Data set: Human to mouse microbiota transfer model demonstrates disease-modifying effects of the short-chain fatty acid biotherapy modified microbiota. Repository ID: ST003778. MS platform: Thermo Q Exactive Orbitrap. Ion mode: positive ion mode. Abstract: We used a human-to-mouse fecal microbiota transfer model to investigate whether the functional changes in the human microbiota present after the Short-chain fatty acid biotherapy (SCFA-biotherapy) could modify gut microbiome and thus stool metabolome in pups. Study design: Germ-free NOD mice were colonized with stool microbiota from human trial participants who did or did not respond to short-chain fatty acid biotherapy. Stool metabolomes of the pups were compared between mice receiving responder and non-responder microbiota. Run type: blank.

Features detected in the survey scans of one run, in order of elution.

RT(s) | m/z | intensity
1009 | 392.2878 | 1.1e5
1009 | 740.6547 | 1.1e5
1009 | 307.2134 | 1.1e5
1009 | 155.1296 | 9.9e4
1009 | 94.9404 | 9.7e4
1009 | 340.3161 | 1.3e5
1009 | 189.1319 | 8.8e4
1010 | 340.2042 | 1.6e5
1010 | 212.0684 | 1.4e5
1010 | 400.7672 | 1.0e5
1010 | 395.2164 | 9.7e4
1010 | 390.2244 | 9.5e4
1011 | 189.1799 | 2.8e5
1011 | 196.8758 | 2.5e5
1011 | 273.0743 | 1.6e5
1011 | 678.6559 | 1.4e5
1011 | 413.7916 | 1.2e5
1011 | 142.0507 | 1.0e5
1011 | 370.2321 | 9.8e4
1011 | 226.0845 | 9.8e4
1011 | 146.1719 | 9.6e4
1011 | 562.7259 | 8.8e4
1011 | 113.0712 | 8.6e4
1011 | 221.1179 | 8.6e4
1012 | 180.8721 | 3.6e5
1012 | 360.7401 | 1.9e5
1012 | 340.7190 | 1.3e5
1012 | 261.0530 | 9.9e4
1012 | 111.0556 | 9.8e4
1012 | 134.0815 | 9.5e4
1012 | 288.0770 | 9.3e4
1013 | 340.3035 | 2.6e5
1013 | 255.1905 | 1.1e5
1013 | 462.8506 | 8.5e4
1014 | 100.0395 | 1.2e5
1015 | 660.6833 | 2.6e5
1015 | 624.7255 | 2.0e5
1015 | 148.0398 | 1.1e5
1015 | 174.1132 | 9.9e4
1015 | 185.1290 | 9.7e4
